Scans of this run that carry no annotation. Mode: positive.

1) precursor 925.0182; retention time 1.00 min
'565.980': 5
'789.999': 10
'922.011': 100
'923.008': 29

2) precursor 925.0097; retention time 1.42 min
'677.982': 6
'789.995': 8
'922.013': 100
'923.010': 25

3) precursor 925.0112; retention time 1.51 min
'677.984': 3
'789.991': 4
'922.013': 100
'923.018': 34

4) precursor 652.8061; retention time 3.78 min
'129.101': 12
'130.085': 3
'147.114': 6
'197.059': 4
'201.086': 3
'202.088': 4
'209.095': 4
'213.087': 3
'226.120': 10
'227.128': 5
'240.138': 4
'243.134': 4
'244.128': 12
'258.146': 10
'276.156': 6
'318.109': 4
'344.132': 6
'389.243': 5
'413.158': 4
'415.173': 3
'447.155': 4
'544.210': 10
'585.240': 3
'649.810': 4
'652.807': 100

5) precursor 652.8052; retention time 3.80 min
'129.102': 28
'130.085': 5
'147.111': 10
'201.087': 5
'209.094': 7
'213.086': 7
'215.138': 4
'226.120': 13
'227.115': 4
'244.130': 8
'258.148': 9
'314.174': 4
'332.127': 7
'344.133': 5
'345.141': 4
'355.163': 4
'415.171': 6
'421.150': 4
'447.154': 4
'502.217': 4
'516.214': 7
'518.282': 4
'544.209': 13
'545.212': 9
'585.241': 4
'589.314': 4
'652.809': 100

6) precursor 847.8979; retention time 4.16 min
'129.103': 43
'226.120': 10
'240.132': 6
'244.133': 16
'262.140': 8
'355.154': 6
'409.207': 12
'410.214': 11
'544.212': 6
'585.264': 8
'666.353': 6
'725.870': 7
'845.463': 7
'847.907': 100

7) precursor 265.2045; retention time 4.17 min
'159.116': 1
'198.156': 10
'205.164': 1
'206.172': 3
'207.162': 6
'214.169': 3
'215.174': 2
'235.174': 11
'244.180': 45
'245.180': 2
'256.197': 5
'265.204': 100

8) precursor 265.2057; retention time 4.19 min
'112.113': 2
'161.132': 2
'198.156': 17
'205.165': 2
'206.171': 5
'207.162': 5
'214.169': 2
'235.175': 14
'244.181': 54
'245.184': 3
'256.198': 4
'265.205': 100

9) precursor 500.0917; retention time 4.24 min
'107.059': 8
'113.030': 17
'114.038': 9
'122.060': 7
'124.023': 13
'125.002': 7
'126.012': 23
'140.018': 9
'142.005': 20
'152.015': 9
'167.027': 32
'168.026': 7
'184.046': 13
'193.022': 7
'195.024': 16
'199.055': 21
'218.010': 9
'227.049': 90
'228.050': 14
'273.062': 30
'422.116': 7
'424.073': 11
'456.103': 100
'457.103': 32
'458.095': 21
'482.082': 7
'497.196': 8
'500.088': 21

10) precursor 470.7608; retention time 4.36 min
'103.055': 8
'120.080': 100
'121.083': 13
'129.099': 7
'147.114': 11
'171.112': 9
'181.097': 9
'199.104': 8
'203.099': 9
'207.111': 6
'213.122': 5
'230.149': 10
'233.164': 74
'234.168': 12
'243.131': 7
'245.130': 7
'248.165': 22
'261.158': 35
'262.165': 10
'282.148': 9
'296.199': 6
'348.192': 13
'349.205': 17
'446.258': 17
'447.262': 6
'461.751': 18
'462.263': 7
'470.760': 39

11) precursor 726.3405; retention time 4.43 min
'102.057': 3
'120.080': 5
'129.101': 46
'130.104': 4
'209.093': 5
'226.117': 16
'227.123': 4
'237.122': 6
'240.133': 13
'244.130': 9
'245.139': 3
'258.146': 4
'259.147': 4
'294.182': 14
'295.186': 8
'344.128': 8
'355.161': 4
'423.226': 9
'516.202': 5
'544.210': 8
'545.214': 3
'585.249': 4
'657.291': 4
'672.297': 3
'723.359': 3
'723.846': 5
'724.352': 4
'726.341': 100

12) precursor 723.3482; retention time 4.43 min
'102.056': 16
'120.085': 14
'129.103': 100
'130.101': 19
'201.088': 15
'222.117': 15
'226.116': 27
'237.116': 14
'240.136': 34
'244.128': 15
'258.142': 22
'276.163': 12
'277.161': 13
'294.180': 34
'295.183': 20
'344.129': 19
'415.165': 28
'423.223': 27
'499.183': 12
'516.212': 21
'544.207': 35
'545.213': 19
'546.187': 12
'585.257': 19
'644.303': 12
'657.289': 16
'658.291': 13
'723.351': 20

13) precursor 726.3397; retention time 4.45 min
'102.055': 8
'129.103': 67
'130.105': 5
'213.085': 9
'226.117': 30
'227.127': 6
'237.118': 5
'240.133': 27
'243.133': 8
'244.129': 9
'277.165': 5
'294.181': 24
'295.192': 5
'355.159': 7
'405.214': 6
'415.161': 8
'423.228': 5
'536.304': 7
'544.211': 21
'585.257': 5
'587.261': 5
'629.298': 6
'657.292': 7
'658.291': 5
'723.346': 6
'723.854': 6
'724.328': 5
'726.342': 100

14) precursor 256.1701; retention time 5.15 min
'152.063': 22
'153.066': 3
'165.071': 23
'166.078': 9
'167.087': 100
'168.090': 16

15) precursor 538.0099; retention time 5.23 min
'102.071': 8
'115.050': 10
'133.086': 10
'143.082': 100
'144.083': 27
'155.101': 8
'160.043': 16
'161.046': 6
'165.059': 5
'177.113': 14
'182.025': 10
'221.137': 13
'239.045': 10
'274.115': 9
'295.686': 7
'302.116': 11
'317.706': 7
'359.131': 10
'360.137': 8
'398.075': 28
'399.095': 6
'518.169': 27
'519.177': 19
'520.167': 7
'526.673': 5
'531.999': 13
'532.335': 12
'533.310': 5

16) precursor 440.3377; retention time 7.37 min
'144.104': 7
'440.337': 100

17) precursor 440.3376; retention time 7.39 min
'144.100': 5
'440.337': 100

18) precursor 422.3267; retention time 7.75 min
'420.316': 10
'422.326': 100

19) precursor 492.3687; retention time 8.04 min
'104.109': 18
'125.000': 20
'144.103': 8
'184.075': 100
'313.271': 9
'489.342': 10
'492.367': 60

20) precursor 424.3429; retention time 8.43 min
'363.247': 39
'364.255': 11
'365.267': 4
'422.325': 12
'424.342': 100

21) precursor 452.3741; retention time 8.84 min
'450.362': 7
'452.375': 100

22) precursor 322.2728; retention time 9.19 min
'186.222': 100
'322.272': 29

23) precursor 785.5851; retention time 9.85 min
'124.999': 7
'146.981': 10
'184.073': 100
'185.078': 11
'186.089': 6
'722.484': 4
'780.548': 6
'781.554': 27
'782.562': 56
'783.566': 24
'785.582': 9

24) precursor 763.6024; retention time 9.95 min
'124.999': 4
'184.074': 100
'185.076': 14
'186.080': 8
'759.571': 25
'760.578': 14
'761.574': 5

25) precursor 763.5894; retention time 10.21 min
'124.999': 3
'184.073': 100
'185.077': 16
'186.079': 11
'759.570': 26
'760.576': 21
'761.575': 8

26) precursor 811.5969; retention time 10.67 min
'146.982': 7
'184.073': 100
'185.078': 16
'186.079': 4
'602.518': 3
'624.491': 3
'626.497': 3
'627.523': 6
'807.569': 9
'808.572': 45
'809.580': 21

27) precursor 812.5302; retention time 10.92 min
'184.073': 100
'185.075': 11
'186.072': 4
'207.998': 7
'627.533': 10
'628.537': 6
'755.485': 4
'758.577': 4
'808.576': 17
'809.592': 24
'810.595': 14
'812.524': 15

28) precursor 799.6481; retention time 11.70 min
'125.001': 7
'146.979': 4
'184.073': 100
'185.076': 9
'795.607': 11
'796.591': 12
'797.590': 7

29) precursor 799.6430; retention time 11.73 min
'124.999': 4
'146.979': 4
'184.073': 100
'185.076': 9
'186.070': 4
'195.001': 5
'606.553': 4
'795.597': 10
'796.587': 17
'797.593': 9
'799.638': 5

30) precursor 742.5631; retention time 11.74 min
'125.001': 9
'146.979': 6
'166.055': 3
'184.073': 100
'185.076': 6
'339.292': 4
'603.531': 7
'604.526': 4
'740.533': 5
'742.568': 21

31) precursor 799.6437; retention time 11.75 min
'125.002': 6
'184.073': 100
'185.077': 11
'186.077': 5
'195.004': 6
'795.603': 26
'796.606': 25
'797.529': 6
'797.592': 19
'799.647': 6

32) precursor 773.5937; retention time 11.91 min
'124.999': 4
'184.074': 100
'185.076': 25
'186.079': 6
'769.592': 37
'770.592': 21
'771.605': 8
'773.587': 10

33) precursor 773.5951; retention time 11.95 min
'124.999': 4
'184.074': 100
'185.076': 23
'186.080': 7
'337.270': 6
'769.590': 36
'770.595': 21
'771.597': 5
'773.590': 9

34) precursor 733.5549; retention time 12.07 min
'125.002': 5
'184.073': 100
'185.076': 9
'547.461': 4
'730.521': 7
'731.595': 14
'733.550': 5

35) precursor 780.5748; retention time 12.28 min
'146.982': 5
'184.074': 100
'361.275': 5
'387.283': 4
'778.546': 10
'780.564': 16

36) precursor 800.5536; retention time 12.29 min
'184.074': 100
'185.075': 8
'186.077': 7
'339.287': 10
'796.604': 18
'797.607': 10
'798.596': 17

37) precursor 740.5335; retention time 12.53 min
'95.086': 7
'121.102': 4
'184.073': 100
'185.075': 15
'186.081': 5
'195.000': 11
'239.237': 5
'311.256': 9
'313.273': 5
'549.487': 91
'550.490': 38
'551.494': 15
'597.486': 9
'598.484': 6
'736.574': 14
'737.570': 9
'738.507': 11

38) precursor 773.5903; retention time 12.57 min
'125.002': 9
'184.074': 100
'185.075': 10
'195.006': 4
'339.289': 4
'769.591': 8
'770.595': 28
'771.606': 17
'773.589': 11

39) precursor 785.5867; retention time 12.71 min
'146.981': 4
'184.073': 100
'185.073': 3
'313.271': 4
'314.274': 4
'599.500': 11
'600.504': 9
'601.501': 3
'781.562': 6
'782.561': 11
'783.571': 6
'785.586': 12

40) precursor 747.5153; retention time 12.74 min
'184.073': 100
'185.075': 6
'575.501': 4
'576.508': 7
'577.503': 4
'743.564': 6
'744.470': 5
'744.590': 23
'745.598': 17

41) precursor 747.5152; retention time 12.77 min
'184.073': 100
'185.078': 7
'313.270': 8
'361.275': 6
'575.495': 9
'576.501': 5
'744.589': 11
'745.587': 7

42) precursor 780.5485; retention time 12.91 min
'146.980': 4
'184.072': 100
'185.075': 7
'780.545': 33

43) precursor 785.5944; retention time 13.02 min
'146.983': 8
'184.075': 100
'185.077': 11
'578.515': 4
'599.508': 7
'601.525': 5
'781.559': 7
'782.567': 22
'783.577': 19
'785.590': 6

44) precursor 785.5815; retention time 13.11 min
'146.981': 14
'184.072': 100
'185.075': 8
'313.273': 5
'577.506': 3
'599.495': 7
'600.499': 3
'601.513': 5
'781.553': 10
'782.555': 24
'783.562': 16

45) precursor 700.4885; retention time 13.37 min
'184.074': 100

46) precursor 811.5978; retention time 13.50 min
'124.998': 6
'146.977': 4
'184.072': 100
'185.076': 15
'807.555': 4
'808.563': 5
'811.598': 17

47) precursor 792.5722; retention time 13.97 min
'146.983': 8
'151.143': 8
'184.073': 100
'185.073': 6
'194.999': 6
'198.974': 14
'247.238': 6
'263.233': 5
'265.253': 7
'339.290': 17
'340.298': 5
'603.532': 59
'604.534': 24
'605.540': 6
'734.557': 13
'788.606': 12
'789.605': 23
'790.554': 6

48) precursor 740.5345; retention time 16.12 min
'124.998': 6
'184.074': 100
'185.078': 16
'186.079': 9
'339.286': 6
'599.499': 8
'601.521': 14
'602.521': 12
'725.568': 7
'736.573': 16
'737.568': 9
'740.542': 6

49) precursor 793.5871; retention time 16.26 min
'125.001': 10
'184.074': 100
'185.074': 7
'339.289': 9
'341.303': 5
'603.528': 10
'604.538': 6
'651.538': 5
'734.550': 5
'735.583': 5
'782.561': 5
'783.564': 9
'789.626': 7
'790.576': 9
'793.586': 8

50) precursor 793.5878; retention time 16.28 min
'95.085': 5
'125.002': 5
'146.983': 5
'184.073': 100
'185.077': 8
'186.076': 4
'339.291': 5
'603.520': 6
'604.524': 3
'621.481': 5
'782.564': 13
'783.566': 9
'784.570': 7
'789.606': 5
'790.559': 5
'791.592': 6
'793.592': 10

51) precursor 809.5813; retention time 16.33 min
'124.998': 3
'184.072': 100
'185.075': 8
'805.539': 4
'806.566': 4
'807.562': 9
'809.583': 14

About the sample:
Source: Homo sapiens
Acquired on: maXis
Material: lung tissue
Clinical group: cystic fibrosis
Extract: ethyl acetate:methanol:water 2:2:1
Project: Cystic Fibrosis Human lung tissue
Tags: cystic fibrosis, human tissue, lung
